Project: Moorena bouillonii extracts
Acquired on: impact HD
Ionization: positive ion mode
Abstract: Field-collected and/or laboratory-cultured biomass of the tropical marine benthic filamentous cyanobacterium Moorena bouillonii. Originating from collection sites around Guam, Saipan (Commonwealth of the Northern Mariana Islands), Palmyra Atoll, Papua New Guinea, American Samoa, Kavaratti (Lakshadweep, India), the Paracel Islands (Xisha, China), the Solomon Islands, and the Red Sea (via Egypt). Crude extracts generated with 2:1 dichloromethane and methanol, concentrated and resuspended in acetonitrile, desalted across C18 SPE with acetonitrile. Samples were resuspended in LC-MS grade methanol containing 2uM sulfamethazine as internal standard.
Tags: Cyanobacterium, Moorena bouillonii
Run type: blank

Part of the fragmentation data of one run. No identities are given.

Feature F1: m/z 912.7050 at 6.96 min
|Ion m/z|rel_int|
|---:|---:|
|262.1288|64|
|376.2019|38|
|503.3118|23|
|607.2625|23|
|616.3956|56|
|617.3968|25|
|630.2426|23|
|635.2603|24|
|909.5413|42|
|912.7062|999|

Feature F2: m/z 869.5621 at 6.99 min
|Ion m/z|rel_int|
|---:|---:|
|533.2525|340|
|534.2568|111|
|535.2562|22|
|591.2609|57|
|592.2665|339|
|593.2740|897|
|594.2793|318|
|595.2818|88|
|869.5621|999|

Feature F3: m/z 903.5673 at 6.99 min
|Ion m/z|rel_int|
|---:|---:|
|567.2130|527|
|568.2176|280|
|593.2391|599|
|607.2549|782|
|608.2573|373|
|625.2652|932|
|626.2659|490|
|627.2371|999|
|628.2389|326|
|903.5667|754|

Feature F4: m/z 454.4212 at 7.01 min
|Ion m/z|rel_int|
|---:|---:|
|97.0722|73|
|111.0896|71|
|135.0926|105|
|149.1111|85|
|191.1609|234|
|209.1725|351|
|210.1751|72|
|226.2004|999|
|227.2033|129|
|244.2122|106|

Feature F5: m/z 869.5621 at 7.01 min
|Ion m/z|rel_int|
|---:|---:|
|533.2534|375|
|534.2579|125|
|535.2550|26|
|591.2590|72|
|592.2677|356|
|593.2745|955|
|594.2775|348|
|595.2812|59|
|869.5615|999|

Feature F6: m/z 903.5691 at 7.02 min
|Ion m/z|rel_int|
|---:|---:|
|567.2170|545|
|593.2391|682|
|594.2431|254|
|607.2547|677|
|608.2582|324|
|625.2651|990|
|626.2687|473|
|627.2371|999|
|628.2382|311|
|903.5677|865|

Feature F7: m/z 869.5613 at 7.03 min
|Ion m/z|rel_int|
|---:|---:|
|533.2525|338|
|534.2565|124|
|535.2584|29|
|591.2592|94|
|592.2655|354|
|593.2740|902|
|594.2792|339|
|595.2800|75|
|869.5619|999|

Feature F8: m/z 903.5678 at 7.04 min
|Ion m/z|rel_int|
|---:|---:|
|567.2139|626|
|593.2384|834|
|594.2424|348|
|607.2551|866|
|608.2593|312|
|625.2661|999|
|626.2630|629|
|627.2357|992|
|628.2371|440|
|903.5693|905|

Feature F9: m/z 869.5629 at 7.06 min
|Ion m/z|rel_int|
|---:|---:|
|533.2521|370|
|534.2580|117|
|535.2567|31|
|591.2594|88|
|592.2662|361|
|593.2747|927|
|594.2786|341|
|595.2784|66|
|869.5607|999|

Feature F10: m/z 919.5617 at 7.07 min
|Ion m/z|rel_int|
|---:|---:|
|607.2540|732|
|608.2601|487|
|623.2520|235|
|641.2609|999|
|642.2656|386|
|643.2355|514|
|644.2350|195|
|886.5645|445|
|887.5678|319|
|919.5637|208|

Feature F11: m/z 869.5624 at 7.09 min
|Ion m/z|rel_int|
|---:|---:|
|533.2523|343|
|534.2568|118|
|535.2624|27|
|591.2589|120|
|592.2682|375|
|593.2748|976|
|594.2773|342|
|595.2823|88|
|869.5614|999|

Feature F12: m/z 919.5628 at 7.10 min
|Ion m/z|rel_int|
|---:|---:|
|607.2527|728|
|608.2579|476|
|609.2347|188|
|623.2465|221|
|625.2225|165|
|641.2604|999|
|642.2617|544|
|643.2365|479|
|886.5642|527|
|887.5673|229|

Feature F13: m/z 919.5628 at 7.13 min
|Ion m/z|rel_int|
|---:|---:|
|607.2559|720|
|608.2565|387|
|609.2384|221|
|623.2463|233|
|641.2623|999|
|642.2629|436|
|643.2306|426|
|886.5657|336|
|887.5671|232|
|919.5605|256|

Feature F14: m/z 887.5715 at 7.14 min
|Ion m/z|rel_int|
|---:|---:|
|531.2386|140|
|549.2487|120|
|591.2601|999|
|592.2653|475|
|608.2614|241|
|609.2710|674|
|610.2733|268|
|869.5621|109|
|885.5603|132|
|887.5716|377|

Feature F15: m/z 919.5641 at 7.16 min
|Ion m/z|rel_int|
|---:|---:|
|581.2394|207|
|607.2546|552|
|608.2639|281|
|609.2386|229|
|641.2606|999|
|642.2634|594|
|643.2349|438|
|886.5637|242|
|887.5662|215|
|919.5547|281|

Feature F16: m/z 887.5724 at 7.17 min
|Ion m/z|rel_int|
|---:|---:|
|531.2374|135|
|549.2471|97|
|591.2592|999|
|592.2631|421|
|593.2647|109|
|608.2631|179|
|609.2706|556|
|610.2733|195|
|869.5648|100|
|887.5712|326|

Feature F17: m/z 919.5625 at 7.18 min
|Ion m/z|rel_int|
|---:|---:|
|607.2567|579|
|608.2589|335|
|609.2368|224|
|623.2548|254|
|625.2288|193|
|641.2599|999|
|642.2651|437|
|643.2335|365|
|886.5665|248|
|919.5668|240|

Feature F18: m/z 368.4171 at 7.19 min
|Ion m/z|rel_int|
|---:|---:|
|181.0635|23|
|183.0413|13|
|223.0764|20|
|237.0927|16|
|255.1024|10|
|284.2789|13|
|295.1388|17|
|324.3163|15|
|366.3693|12|
|368.4178|999|

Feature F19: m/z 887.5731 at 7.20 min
|Ion m/z|rel_int|
|---:|---:|
|531.2375|111|
|591.2594|999|
|592.2629|363|
|593.2645|92|
|608.2640|174|
|609.2704|502|
|610.2740|200|
|869.5609|102|
|870.5667|95|
|887.5711|286|

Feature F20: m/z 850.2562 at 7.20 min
|Ion m/z|rel_int|
|---:|---:|
|223.0479|252|
|299.0502|386|
|355.0620|999|
|356.0622|407|
|357.0580|223|
|359.0208|371|
|360.0194|139|
|371.0937|428|
|372.0938|146|
|429.0832|303|

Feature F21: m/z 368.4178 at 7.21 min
|Ion m/z|rel_int|
|---:|---:|
|123.0158|14|
|153.0311|13|
|195.0793|22|
|197.0596|19|
|223.0746|15|
|237.0947|14|
|284.2835|20|
|309.1212|17|
|324.3206|13|
|368.4174|999|

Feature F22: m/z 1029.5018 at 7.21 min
|Ion m/z|rel_int|
|---:|---:|
|224.1497|38|
|691.1769|205|
|692.1819|147|
|693.1831|36|
|750.1909|200|
|751.2002|683|
|752.1987|267|
|753.2094|73|
|1029.5016|999|

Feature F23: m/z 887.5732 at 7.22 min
|Ion m/z|rel_int|
|---:|---:|
|531.2376|109|
|549.2471|90|
|559.2335|90|
|591.2601|999|
|592.2625|418|
|608.2626|168|
|609.2690|495|
|610.2735|184|
|869.5616|91|
|887.5719|272|

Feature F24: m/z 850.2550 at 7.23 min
|Ion m/z|rel_int|
|---:|---:|
|223.0481|200|
|284.9969|151|
|299.0514|397|
|355.0612|999|
|356.0617|347|
|357.0596|199|
|359.0199|332|
|371.0939|384|
|372.0948|128|
|429.0823|251|

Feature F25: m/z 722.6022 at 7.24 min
|Ion m/z|rel_int|
|---:|---:|
|104.0338|86|
|105.0418|124|
|599.5759|51|
|600.5267|51|
|670.4796|43|
|685.4395|67|
|706.4555|70|
|719.6573|116|
|720.6633|164|
|722.6011|999|

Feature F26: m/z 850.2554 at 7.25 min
|Ion m/z|rel_int|
|---:|---:|
|223.0477|233|
|284.9983|167|
|299.0507|355|
|355.0616|999|
|356.0620|306|
|357.0599|202|
|359.0209|369|
|360.0218|121|
|371.0943|326|
|429.0836|221|

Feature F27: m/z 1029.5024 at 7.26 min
|Ion m/z|rel_int|
|---:|---:|
|224.1484|32|
|609.2614|33|
|691.1819|247|
|692.1829|78|
|750.1902|162|
|751.2001|595|
|752.2045|176|
|753.2050|60|
|1027.7194|30|
|1029.5015|999|

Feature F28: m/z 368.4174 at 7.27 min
|Ion m/z|rel_int|
|---:|---:|
|102.0635|13|
|123.0146|17|
|179.0492|11|
|181.0634|16|
|197.0600|20|
|223.0766|14|
|284.9931|17|
|295.1367|13|
|324.3207|14|
|368.4178|999|

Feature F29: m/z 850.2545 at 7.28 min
|Ion m/z|rel_int|
|---:|---:|
|223.0473|193|
|284.9989|177|
|299.0509|377|
|300.0505|121|
|355.0615|999|
|356.0612|310|
|357.0601|192|
|359.0206|384|
|371.0939|321|
|429.0834|213|

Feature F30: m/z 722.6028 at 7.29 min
|Ion m/z|rel_int|
|---:|---:|
|104.0339|111|
|105.0423|99|
|600.5196|42|
|600.5851|48|
|670.4794|66|
|706.4554|57|
|719.6545|157|
|720.5954|59|
|720.6703|140|
|722.6030|999|

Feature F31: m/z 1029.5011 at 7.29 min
|Ion m/z|rel_int|
|---:|---:|
|609.2666|39|
|691.1779|291|
|692.1815|135|
|693.1852|26|
|750.1935|252|
|751.1991|754|
|752.2056|236|
|753.2086|58|
|754.1887|31|
|1029.5054|999|

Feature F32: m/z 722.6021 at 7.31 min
|Ion m/z|rel_int|
|---:|---:|
|104.0348|71|
|105.0414|124|
|670.4832|49|
|685.4341|39|
|706.4551|52|
|719.5546|47|
|719.6567|100|
|720.5789|45|
|720.6594|96|
|722.6024|999|

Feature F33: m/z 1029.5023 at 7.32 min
|Ion m/z|rel_int|
|---:|---:|
|609.2705|25|
|691.1790|220|
|692.1842|76|
|693.1887|22|
|750.1923|209|
|751.2016|599|
|752.2049|266|
|753.2006|37|
|1029.5020|999|

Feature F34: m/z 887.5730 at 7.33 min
|Ion m/z|rel_int|
|---:|---:|
|531.2377|117|
|559.2339|91|
|591.2595|999|
|592.2643|417|
|593.2652|91|
|608.2621|164|
|609.2708|495|
|610.2732|211|
|869.5604|109|
|887.5718|276|

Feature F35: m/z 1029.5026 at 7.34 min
|Ion m/z|rel_int|
|---:|---:|
|610.2758|21|
|623.2843|21|
|691.1787|267|
|692.1819|76|
|719.1779|29|
|750.1921|236|
|751.2011|755|
|752.2071|261|
|753.2084|47|
|1029.5012|999|

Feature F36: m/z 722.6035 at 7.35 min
|Ion m/z|rel_int|
|---:|---:|
|104.0338|80|
|105.0425|111|
|599.5830|53|
|600.5236|39|
|670.4764|35|
|706.4559|76|
|719.6551|157|
|720.6066|52|
|720.6646|135|
|722.6027|999|

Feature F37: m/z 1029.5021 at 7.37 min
|Ion m/z|rel_int|
|---:|---:|
|609.2599|35|
|623.2862|19|
|691.1758|240|
|692.1758|110|
|750.1982|186|
|751.2007|741|
|752.2020|219|
|753.2002|56|
|1029.5024|999|

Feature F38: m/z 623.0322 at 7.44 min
|Ion m/z|rel_int|
|---:|---:|
|393.9638|154|
|413.9716|101|
|415.9654|89|
|455.9824|146|
|475.9899|160|
|477.9841|253|
|540.0048|768|
|541.0057|113|
|558.0143|260|
|623.0316|999|

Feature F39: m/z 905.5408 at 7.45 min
|Ion m/z|rel_int|
|---:|---:|
|567.2142|473|
|569.2150|192|
|593.2408|201|
|625.2664|420|
|626.2313|288|
|627.2365|999|
|628.2377|425|
|629.2359|380|
|903.5672|333|
|905.5396|813|

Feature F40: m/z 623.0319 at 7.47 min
|Ion m/z|rel_int|
|---:|---:|
|393.9641|171|
|413.9708|105|
|415.9666|114|
|455.9824|169|
|475.9898|168|
|477.9850|332|
|540.0042|846|
|541.0081|104|
|558.0156|253|
|623.0319|999|

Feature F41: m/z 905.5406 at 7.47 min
|Ion m/z|rel_int|
|---:|---:|
|567.2147|498|
|568.2178|168|
|569.2126|172|
|625.2658|362|
|626.2298|317|
|627.2371|999|
|628.2371|421|
|629.2341|372|
|903.5685|359|
|905.5399|759|

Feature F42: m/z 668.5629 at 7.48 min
|Ion m/z|rel_int|
|---:|---:|
|158.0952|111|
|283.2515|364|
|284.2544|113|
|311.2831|665|
|614.4177|111|
|632.4304|110|
|650.5504|479|
|651.5553|183|
|666.5876|204|
|668.5641|999|

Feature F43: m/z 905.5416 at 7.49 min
|Ion m/z|rel_int|
|---:|---:|
|567.2147|490|
|568.2173|197|
|569.2153|194|
|625.2665|330|
|626.2309|353|
|627.2370|999|
|628.2374|379|
|629.2357|324|
|903.5671|300|
|905.5401|768|

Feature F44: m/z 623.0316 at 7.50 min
|Ion m/z|rel_int|
|---:|---:|
|393.9641|167|
|413.9723|112|
|415.9665|104|
|455.9828|144|
|475.9908|166|
|477.9854|308|
|540.0040|834|
|541.0054|102|
|558.0154|278|
|623.0317|999|

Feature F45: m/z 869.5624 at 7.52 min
|Ion m/z|rel_int|
|---:|---:|
|533.2530|82|
|534.2577|34|
|535.2325|13|
|591.2597|561|
|592.2648|356|
|593.2744|466|
|594.2778|155|
|595.2698|35|
|869.5610|999|

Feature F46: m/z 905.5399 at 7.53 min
|Ion m/z|rel_int|
|---:|---:|
|567.2150|512|
|568.2175|199|
|569.2139|173|
|625.2664|352|
|626.2310|318|
|627.2363|999|
|628.2373|436|
|629.2348|359|
|903.5679|320|
|905.5390|747|

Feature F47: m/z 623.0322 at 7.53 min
|Ion m/z|rel_int|
|---:|---:|
|393.9631|171|
|413.9720|123|
|415.9668|98|
|455.9826|159|
|475.9898|160|
|477.9857|272|
|540.0038|814|
|541.0076|85|
|558.0151|284|
|623.0314|999|

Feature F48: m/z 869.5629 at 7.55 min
|Ion m/z|rel_int|
|---:|---:|
|533.2525|80|
|534.2570|30|
|535.2343|12|
|591.2606|511|
|592.2656|304|
|593.2749|407|
|594.2790|140|
|595.2679|29|
|869.5627|999|

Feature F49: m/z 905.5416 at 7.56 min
|Ion m/z|rel_int|
|---:|---:|
|567.2150|552|
|568.2198|183|
|569.2139|195|
|625.2674|395|
|626.2313|342|
|627.2376|999|
|628.2385|417|
|629.2366|379|
|903.5659|341|
|905.5408|765|

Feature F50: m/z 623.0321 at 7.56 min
|Ion m/z|rel_int|
|---:|---:|
|331.9443|81|
|393.9638|187|
|413.9710|93|
|415.9657|106|
|455.9841|144|
|475.9887|178|
|477.9854|320|
|540.0036|771|
|558.0160|263|
|623.0310|999|

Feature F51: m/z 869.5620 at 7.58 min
|Ion m/z|rel_int|
|---:|---:|
|531.2377|12|
|533.2521|83|
|534.2575|23|
|535.2347|18|
|591.2600|547|
|592.2644|330|
|593.2743|393|
|594.2775|130|
|595.2702|38|
|869.5618|999|

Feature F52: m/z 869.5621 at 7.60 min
|Ion m/z|rel_int|
|---:|---:|
|533.2524|77|
|534.2552|26|
|535.2319|17|
|591.2614|555|
|592.2645|324|
|593.2748|415|
|594.2781|126|
|595.2619|39|
|869.5618|999|

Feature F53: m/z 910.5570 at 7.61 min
|Ion m/z|rel_int|
|---:|---:|
|569.2136|527|
|570.2173|268|
|627.2353|344|
|628.2349|605|
|629.2360|999|
|630.2394|358|
|631.2522|555|
|907.5419|670|
|908.5406|478|
|910.5570|294|

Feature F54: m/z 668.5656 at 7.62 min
|Ion m/z|rel_int|
|---:|---:|
|283.2503|493|
|284.2539|115|
|311.2823|523|
|312.2885|179|
|632.4229|130|
|650.5568|394|
|651.5583|164|
|666.5266|109|
|666.6046|214|
|668.5617|999|

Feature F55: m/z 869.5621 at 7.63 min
|Ion m/z|rel_int|
|---:|---:|
|531.2354|13|
|533.2535|68|
|534.2578|23|
|535.2341|19|
|591.2603|599|
|592.2646|335|
|593.2746|407|
|594.2777|139|
|595.2631|40|
|869.5626|999|

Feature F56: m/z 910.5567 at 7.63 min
|Ion m/z|rel_int|
|---:|---:|
|568.2200|279|
|569.2148|625|
|628.2350|614|
|629.2364|999|
|630.2402|357|
|631.2531|853|
|632.2542|338|
|907.5385|805|
|908.5389|456|
|910.5554|421|

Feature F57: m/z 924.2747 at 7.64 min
|Ion m/z|rel_int|
|---:|---:|
|223.0484|263|
|299.0506|343|
|355.0617|999|
|356.0625|345|
|357.0609|260|
|359.0196|381|
|371.0932|571|
|429.0835|411|
|430.0844|164|
|445.1134|211|

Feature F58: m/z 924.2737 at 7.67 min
|Ion m/z|rel_int|
|---:|---:|
|223.0471|178|
|299.0498|367|
|355.0612|999|
|356.0620|336|
|357.0600|162|
|359.0206|375|
|360.0197|182|
|371.0926|469|
|429.0824|318|
|445.1163|180|

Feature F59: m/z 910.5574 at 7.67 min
|Ion m/z|rel_int|
|---:|---:|
|537.2250|249|
|569.2146|402|
|628.2350|503|
|629.2350|882|
|630.2376|353|
|631.2520|999|
|632.2560|358|
|907.5368|641|
|908.5405|377|
|910.5616|567|

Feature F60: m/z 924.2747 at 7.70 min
|Ion m/z|rel_int|
|---:|---:|
|223.0469|175|
|299.0511|375|
|355.0618|999|
|356.0621|317|
|357.0594|276|
|359.0209|392|
|371.0931|430|
|372.0943|145|
|429.0829|321|
|430.0840|174|

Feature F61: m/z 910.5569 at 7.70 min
|Ion m/z|rel_int|
|---:|---:|
|537.2275|272|
|569.2144|430|
|628.2344|522|
|629.2357|783|
|630.2360|263|
|631.2527|999|
|632.2576|447|
|907.5409|560|
|908.5414|414|
|910.5582|519|

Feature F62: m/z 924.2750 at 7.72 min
|Ion m/z|rel_int|
|---:|---:|
|223.0475|234|
|284.9981|156|
|299.0496|403|
|355.0620|999|
|356.0620|405|
|357.0606|244|
|359.0214|320|
|371.0939|542|
|372.0933|173|
|429.0846|375|

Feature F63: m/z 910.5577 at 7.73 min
|Ion m/z|rel_int|
|---:|---:|
|537.2269|255|
|569.2145|281|
|628.2332|400|
|629.2347|489|
|630.2385|272|
|631.2523|999|
|632.2570|442|
|907.5411|419|
|908.5420|273|
|910.5594|450|

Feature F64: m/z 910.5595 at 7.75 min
|Ion m/z|rel_int|
|---:|---:|
|537.2253|316|
|569.2161|258|
|628.2333|373|
|629.2348|525|
|630.2371|260|
|631.2523|999|
|632.2573|452|
|907.5386|412|
|908.5398|289|
|910.5583|558|

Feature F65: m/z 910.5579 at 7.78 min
|Ion m/z|rel_int|
|---:|---:|
|555.2330|248|
|569.2161|223|
|628.2341|231|
|629.2349|509|
|630.2385|205|
|631.2529|999|
|632.2569|377|
|907.5393|307|
|908.5412|246|
|910.5612|469|

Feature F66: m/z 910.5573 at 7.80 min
|Ion m/z|rel_int|
|---:|---:|
|537.2239|246|
|555.2349|234|
|569.2148|213|
|628.2335|252|
|629.2346|459|
|630.2363|238|
|631.2517|999|
|632.2578|396|
|907.5365|386|
|910.5588|484|

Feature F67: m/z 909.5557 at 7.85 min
|Ion m/z|rel_int|
|---:|---:|
|567.2117|257|
|568.2170|236|
|627.2354|480|
|628.2374|544|
|629.2349|444|
|631.2516|999|
|632.2574|424|
|906.5405|312|
|907.5369|307|
|909.5544|766|

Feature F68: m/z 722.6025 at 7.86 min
|Ion m/z|rel_int|
|---:|---:|
|104.0339|81|
|105.0423|95|
|599.5774|24|
|600.5297|68|
|601.5290|22|
|685.4431|89|
|719.6512|147|
|720.6036|53|
|720.6639|137|
|722.6007|999|

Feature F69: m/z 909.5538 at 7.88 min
|Ion m/z|rel_int|
|---:|---:|
|537.2245|231|
|569.2119|225|
|627.2354|472|
|628.2381|424|
|629.2371|446|
|631.2517|999|
|632.2563|422|
|906.5420|425|
|907.5354|400|
|909.5528|924|

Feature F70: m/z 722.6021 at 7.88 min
|Ion m/z|rel_int|
|---:|---:|
|104.0334|70|
|105.0411|79|
|600.5286|41|
|685.4399|234|
|686.4467|52|
|719.5812|39|
|719.6564|125|
|720.5883|36|
|720.6638|124|
|722.6016|999|

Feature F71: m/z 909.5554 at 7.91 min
|Ion m/z|rel_int|
|---:|---:|
|537.2233|202|
|569.2123|288|
|627.2364|513|
|628.2370|366|
|629.2358|524|
|631.2535|999|
|632.2563|432|
|906.5402|340|
|907.5428|352|
|909.5529|863|

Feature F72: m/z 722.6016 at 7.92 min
|Ion m/z|rel_int|
|---:|---:|
|105.0416|89|
|495.2624|70|
|551.3260|55|
|607.3887|77|
|663.4537|53|
|685.4371|999|
|686.4432|267|
|719.6588|63|
|720.6569|54|
|722.6034|544|

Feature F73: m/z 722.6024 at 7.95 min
|Ion m/z|rel_int|
|---:|---:|
|105.0422|27|
|495.2628|71|
|551.3253|69|
|607.3917|53|
|608.3939|28|
|663.4564|39|
|685.4371|999|
|686.4396|274|
|719.6521|37|
|722.6019|313|

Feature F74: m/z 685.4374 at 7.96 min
|Ion m/z|rel_int|
|---:|---:|
|684.6664|23|
|685.4374|999|
|685.6171|7|
|685.6762|10|

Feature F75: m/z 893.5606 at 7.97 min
|Ion m/z|rel_int|
|---:|---:|
|539.2399|999|
|540.2436|360|
|541.2460|75|
|592.2648|72|
|593.2665|74|
|610.2731|75|
|611.2770|67|
|615.2589|213|
|616.2592|78|
|893.5600|275|

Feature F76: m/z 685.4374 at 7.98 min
|Ion m/z|rel_int|
|---:|---:|
|683.6081|6|
|685.4371|999|

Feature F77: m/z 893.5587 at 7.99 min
|Ion m/z|rel_int|
|---:|---:|
|539.2400|999|
|540.2426|339|
|541.2450|54|
|592.2616|49|
|593.2672|45|
|610.2706|48|
|611.2738|52|
|615.2563|211|
|616.2623|61|
|893.5597|257|

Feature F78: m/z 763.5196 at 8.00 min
|Ion m/z|rel_int|
|---:|---:|
|98.0415|21|
|101.0424|999|
|102.0452|46|
|102.0988|99|
|607.3926|22|
|760.7053|124|
|761.5787|21|
|761.7039|117|

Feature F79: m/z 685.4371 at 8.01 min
|Ion m/z|rel_int|
|---:|---:|
|684.6633|14|
|685.4369|999|
|685.6728|5|

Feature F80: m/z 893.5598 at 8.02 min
|Ion m/z|rel_int|
|---:|---:|
|539.2397|999|
|540.2424|354|
|541.2443|58|
|610.2750|31|
|611.2755|32|
|614.2487|30|
|615.2565|203|
|616.2606|81|
|890.5859|31|
|893.5578|280|

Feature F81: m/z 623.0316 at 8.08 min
|Ion m/z|rel_int|
|---:|---:|
|393.9620|211|
|413.9718|147|
|455.9838|143|
|475.9905|140|
|477.9863|283|
|540.0039|951|
|558.0146|342|
|620.6068|116|
|621.5090|116|
|623.0318|999|

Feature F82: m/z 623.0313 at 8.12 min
|Ion m/z|rel_int|
|---:|---:|
|331.9436|95|
|393.9645|189|
|415.9659|92|
|455.9816|184|
|475.9899|182|
|477.9839|268|
|540.0030|845|
|558.0139|260|
|620.6093|190|
|623.0313|999|

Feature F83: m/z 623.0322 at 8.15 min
|Ion m/z|rel_int|
|---:|---:|
|393.9640|183|
|415.9646|105|
|455.9826|141|
|475.9914|148|
|477.9872|294|
|540.0032|785|
|541.0054|119|
|558.0158|337|
|620.6082|188|
|623.0328|999|

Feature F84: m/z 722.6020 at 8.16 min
|Ion m/z|rel_int|
|---:|---:|
|104.0327|77|
|105.0422|120|
|600.5314|64|
|685.4373|321|
|686.4438|62|
|719.6016|38|
|719.6565|149|
|720.5595|37|
|720.6583|126|
|722.6036|999|

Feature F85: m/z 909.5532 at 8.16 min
|Ion m/z|rel_int|
|---:|---:|
|539.2371|239|
|593.2756|200|
|627.2388|215|
|628.2374|242|
|629.2326|266|
|631.2527|999|
|632.2564|404|
|871.5782|342|
|893.5687|198|
|909.5520|777|

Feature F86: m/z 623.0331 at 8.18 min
|Ion m/z|rel_int|
|---:|---:|
|331.9446|145|
|393.9638|205|
|455.9846|167|
|475.9898|158|
|477.9859|316|
|540.0048|815|
|558.0129|389|
|620.5801|164|
|620.6125|234|
|623.0322|999|

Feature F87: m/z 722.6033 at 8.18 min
|Ion m/z|rel_int|
|---:|---:|
|104.0344|61|
|105.0423|87|
|599.5703|40|
|600.5289|50|
|685.4387|157|
|686.4429|45|
|719.6548|97|
|720.5869|32|
|720.6608|120|
|722.6031|999|

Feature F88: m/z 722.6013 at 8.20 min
|Ion m/z|rel_int|
|---:|---:|
|104.0335|86|
|105.0413|86|
|600.5317|48|
|685.4394|147|
|686.4320|43|
|719.5663|30|
|719.6611|126|
|720.6124|48|
|720.6701|41|
|722.6019|999|

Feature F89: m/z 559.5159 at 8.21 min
|Ion m/z|rel_int|
|---:|---:|
|123.0195|20|
|197.0612|16|
|556.5806|249|
|557.3677|18|
|557.4378|30|
|557.4891|34|
|557.5839|151|
|559.5153|999|

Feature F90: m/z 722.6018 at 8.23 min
|Ion m/z|rel_int|
|---:|---:|
|104.0351|61|
|105.0415|100|
|599.5830|23|
|600.5234|65|
|685.4385|101|
|719.5557|29|
|719.6527|92|
|720.5720|35|
|720.6547|100|
|722.6017|999|

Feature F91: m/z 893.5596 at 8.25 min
|Ion m/z|rel_int|
|---:|---:|
|539.2405|999|
|540.2426|389|
|541.2465|71|
|583.2318|20|
|614.2491|25|
|615.2581|203|
|616.2604|86|
|893.5593|249|

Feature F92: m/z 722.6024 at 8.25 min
|Ion m/z|rel_int|
|---:|---:|
|104.0334|84|
|105.0416|107|
|599.5696|29|
|600.5282|59|
|685.4393|65|
|686.4451|49|
|719.6570|158|
|720.5942|87|
|720.6714|106|
|722.6033|999|

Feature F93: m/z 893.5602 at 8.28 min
|Ion m/z|rel_int|
|---:|---:|
|539.2401|999|
|540.2433|374|
|541.2463|71|
|583.2301|29|
|614.2521|26|
|615.2574|180|
|616.2597|72|
|893.5590|260|

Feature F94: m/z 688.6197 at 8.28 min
|Ion m/z|rel_int|
|---:|---:|
|168.0357|18|
|378.2865|17|
|600.5228|20|
|685.4390|52|
|685.5673|32|
|685.6721|60|
|686.4406|55|
|686.5909|34|
|686.6752|59|
|688.6188|999|

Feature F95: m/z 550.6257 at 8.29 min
|Ion m/z|rel_int|
|---:|---:|
|123.0136|15|
|151.0456|17|
|235.1154|16|
|298.3360|30|
|547.3838|17|
|548.4475|14|
|548.5145|35|
|550.6263|999|

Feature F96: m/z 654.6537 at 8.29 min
|Ion m/z|rel_int|
|---:|---:|
|105.0404|45|
|134.0710|59|
|237.0903|47|
|345.3230|40|
|370.3288|45|
|638.4944|71|
|651.5703|50|
|652.5671|247|
|652.6319|134|
|654.6548|999|

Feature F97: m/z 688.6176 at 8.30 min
|Ion m/z|rel_int|
|---:|---:|
|406.3154|27|
|600.5316|34|
|618.5363|28|
|685.4343|51|
|685.5600|27|
|685.6646|81|
|686.4433|34|
|686.6067|53|
|686.6757|75|
|688.6179|999|

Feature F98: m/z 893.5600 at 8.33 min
|Ion m/z|rel_int|
|---:|---:|
|539.2396|999|
|540.2432|355|
|541.2466|69|
|583.2307|27|
|614.2488|24|
|615.2571|185|
|616.2618|76|
|893.5591|220|

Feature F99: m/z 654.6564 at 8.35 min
|Ion m/z|rel_int|
|---:|---:|
|105.0413|68|
|121.0624|49|
|283.2484|71|
|312.2887|43|
|338.3340|44|
|571.5430|59|
|651.5825|56|
|652.5734|269|
|652.6713|75|
|654.6544|999|

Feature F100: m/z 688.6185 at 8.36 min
|Ion m/z|rel_int|
|---:|---:|
|330.3052|26|
|600.5245|40|
|601.5254|25|
|618.5425|27|
|685.4366|41|
|685.6703|85|
|686.4460|33|
|686.6080|52|
|686.6781|64|
|688.6186|999|

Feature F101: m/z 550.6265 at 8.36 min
|Ion m/z|rel_int|
|---:|---:|
|121.0729|17|
|123.0141|18|
|262.2361|20|
|292.2548|16|
|298.3372|42|
|299.3363|18|
|547.3809|26|
|548.3477|18|
|548.5129|32|
|550.6279|999|

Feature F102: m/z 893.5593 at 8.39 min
|Ion m/z|rel_int|
|---:|---:|
|538.2322|21|
|539.2398|999|
|540.2427|346|
|541.2438|82|
|583.2300|25|
|614.2521|28|
|615.2581|220|
|616.2604|68|
|893.5585|269|

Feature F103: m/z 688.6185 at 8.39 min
|Ion m/z|rel_int|
|---:|---:|
|168.0357|25|
|599.5734|31|
|600.5347|42|
|685.4384|43|
|685.6130|27|
|685.6669|78|
|686.4388|48|
|686.6183|32|
|686.6703|97|
|688.6196|999|

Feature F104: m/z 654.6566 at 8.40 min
|Ion m/z|rel_int|
|---:|---:|
|105.0419|39|
|295.1404|43|
|311.2749|38|
|353.1914|42|
|386.3710|48|
|651.5862|66|
|652.5703|290|
|652.6438|145|
|654.6563|999|

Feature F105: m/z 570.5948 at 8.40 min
|Ion m/z|rel_int|
|---:|---:|
|181.0665|41|
|284.2834|42|
|568.5845|128|
|570.5972|999|

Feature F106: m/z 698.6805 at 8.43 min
|Ion m/z|rel_int|
|---:|---:|
|158.0963|115|
|311.2841|923|
|312.2888|363|
|613.5927|80|
|695.4987|68|
|695.5557|51|
|695.6016|79|
|696.6565|340|
|698.6805|999|

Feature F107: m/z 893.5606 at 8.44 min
|Ion m/z|rel_int|
|---:|---:|
|539.2401|999|
|540.2435|352|
|541.2479|66|
|583.2298|30|
|614.2498|27|
|615.2567|221|
|616.2615|75|
|893.5588|226|

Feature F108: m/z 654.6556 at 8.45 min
|Ion m/z|rel_int|
|---:|---:|
|105.0404|47|
|283.2550|40|
|376.3177|34|
|651.5425|50|
|651.5825|96|
|651.6315|55|
|652.3602|33|
|652.5657|225|
|652.6559|114|
|654.6547|999|

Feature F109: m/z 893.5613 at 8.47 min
|Ion m/z|rel_int|
|---:|---:|
|539.2410|999|
|540.2434|392|
|541.2465|65|
|583.2317|30|
|614.2523|31|
|615.2584|192|
|616.2599|88|
|893.5598|239|

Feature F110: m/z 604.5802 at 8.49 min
|Ion m/z|rel_int|
|---:|---:|
|105.0413|48|
|109.0729|36|
|135.0917|46|
|296.3199|39|
|601.4617|44|
|601.6083|59|
|602.5897|225|
|604.5815|999|

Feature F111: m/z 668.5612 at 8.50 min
|Ion m/z|rel_int|
|---:|---:|
|241.1089|97|
|283.2493|570|
|311.2852|692|
|312.2870|252|
|342.2013|101|
|650.5490|313|
|651.5568|172|
|665.6014|129|
|666.6051|292|
|668.5633|999|

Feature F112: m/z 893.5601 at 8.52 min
|Ion m/z|rel_int|
|---:|---:|
|539.2404|999|
|540.2434|356|
|541.2468|74|
|583.2300|23|
|614.2526|25|
|615.2589|213|
|616.2597|71|
|893.5596|228|

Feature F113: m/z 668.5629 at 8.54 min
|Ion m/z|rel_int|
|---:|---:|
|96.0522|110|
|283.2503|649|
|284.2550|208|
|311.2841|773|
|312.2876|106|
|650.5455|266|
|651.5478|150|
|666.6025|230|
|666.6628|126|
|668.5589|999|

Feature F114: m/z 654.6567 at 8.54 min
|Ion m/z|rel_int|
|---:|---:|
|197.0623|28|
|283.2503|60|
|323.1367|32|
|571.5436|39|
|618.4459|35|
|651.5757|53|
|651.6533|35|
|652.3647|36|
|652.5737|253|
|654.6555|999|

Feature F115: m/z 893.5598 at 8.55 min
|Ion m/z|rel_int|
|---:|---:|
|539.2397|999|
|540.2435|370|
|541.2483|73|
|583.2297|29|
|614.2518|36|
|615.2578|211|
|616.2604|81|
|893.5584|267|

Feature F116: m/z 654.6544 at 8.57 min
|Ion m/z|rel_int|
|---:|---:|
|105.0425|60|
|123.0158|50|
|283.2501|86|
|311.2791|75|
|372.3480|61|
|651.5456|57|
|651.6429|85|
|652.5667|300|
|652.6401|118|
|654.6539|999|

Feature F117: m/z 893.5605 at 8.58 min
|Ion m/z|rel_int|
|---:|---:|
|538.2319|21|
|539.2407|999|
|540.2436|365|
|541.2463|72|
|583.2314|32|
|614.2497|30|
|615.2570|231|
|616.2602|88|
|617.2657|20|
|893.5612|298|

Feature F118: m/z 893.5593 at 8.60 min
|Ion m/z|rel_int|
|---:|---:|
|539.2404|999|
|540.2430|377|
|541.2440|82|
|583.2300|29|
|614.2507|31|
|615.2562|252|
|616.2593|116|
|617.2617|22|
|893.5600|329|
